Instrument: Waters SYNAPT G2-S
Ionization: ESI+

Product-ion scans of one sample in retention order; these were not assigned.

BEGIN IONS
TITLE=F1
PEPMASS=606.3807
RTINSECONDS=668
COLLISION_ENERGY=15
266.9991 805
316.2794 532
326.8792 505
326.9659 669
347.8127 464
349.9122 450
394.7931 355
441.8846 355
552.0328 341
559.8708 505
584.1489 437
595.3958 778
606.3732 999
606.3829 652
END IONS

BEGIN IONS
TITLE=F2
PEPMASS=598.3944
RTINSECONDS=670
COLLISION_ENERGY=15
122.9250 999
174.9394 931
193.0311 534
197.0195 326
227.9764 329
241.1828 273
253.8714 315
296.9658 260
381.0833 274
429.3308 301
439.8401 246
461.6783 602
530.2443 315
555.3753 329
END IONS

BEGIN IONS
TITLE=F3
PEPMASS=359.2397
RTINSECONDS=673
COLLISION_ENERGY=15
109.0772 72
186.2231 70
233.0744 37
233.1373 40
240.1597 47
244.2962 42
254.2139 60
287.1466 55
303.1324 37
304.0158 50
313.1940 57
343.9891 65
349.1204 52
359.2403 999
END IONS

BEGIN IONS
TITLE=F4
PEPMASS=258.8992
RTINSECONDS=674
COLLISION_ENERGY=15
121.0754 514
133.1021 273
136.0890 588
138.1030 367
160.0891 999
170.0701 338
173.0896 455
173.1042 441
174.1265 264
203.0905 279
215.1269 426
219.1250 470
229.1352 353
240.1080 294
END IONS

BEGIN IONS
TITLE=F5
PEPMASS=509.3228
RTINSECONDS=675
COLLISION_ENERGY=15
216.0932 948
223.1492 696
226.9207 493
268.3105 645
271.9094 493
338.9862 544
356.8018 506
374.1202 519
437.9024 784
452.0866 493
452.9608 569
469.6806 683
482.7212 582
494.5836 999
END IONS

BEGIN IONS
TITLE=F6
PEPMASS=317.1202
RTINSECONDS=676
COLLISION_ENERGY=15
147.1006 111
182.0753 182
188.2362 166
199.1357 317
214.2344 151
230.2440 285
258.2369 159
275.1423 159
278.7991 412
294.6886 270
300.0339 230
315.2200 214
317.1231 999
END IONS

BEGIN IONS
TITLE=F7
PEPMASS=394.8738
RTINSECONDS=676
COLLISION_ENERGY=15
122.9217 678
130.8988 785
131.0629 964
136.1151 678
137.9563 821
184.8893 642
202.8923 999
208.2306 964
225.1455 928
240.8938 892
273.9780 500
337.1067 571
338.3402 535
357.1447 571
END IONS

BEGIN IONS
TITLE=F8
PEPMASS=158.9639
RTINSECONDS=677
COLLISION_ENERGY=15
131.0667 719
143.0632 999
144.0671 599
145.0745 783
END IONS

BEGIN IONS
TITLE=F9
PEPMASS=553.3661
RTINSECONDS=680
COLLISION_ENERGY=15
139.0697 294
224.0270 395
278.0510 309
331.9107 344
353.9260 445
359.3191 380
370.9272 517
431.0498 395
450.9070 466
464.1662 309
465.1916 380
470.1246 337
474.4955 294
553.3643 999
END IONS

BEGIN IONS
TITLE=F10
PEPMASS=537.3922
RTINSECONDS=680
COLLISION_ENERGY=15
108.9836 14
114.8981 26
151.9259 23
191.7958 18
352.9931 20
381.9882 20
389.0320 15
401.0897 18
414.0493 14
459.1823 15
459.8801 14
511.3411 15
520.7058 16
537.3929 999
END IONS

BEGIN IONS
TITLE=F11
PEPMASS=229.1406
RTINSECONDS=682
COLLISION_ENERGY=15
106.0679 294
134.0673 450
134.0975 607
147.0668 816
148.0883 999
159.1025 469
172.1098 881
185.1166 313
189.1122 450
190.1335 294
210.0584 411
212.1214 548
213.1203 353
229.1405 862
END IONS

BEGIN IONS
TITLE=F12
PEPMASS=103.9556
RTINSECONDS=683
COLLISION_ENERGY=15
102.6355 665
103.7969 999
END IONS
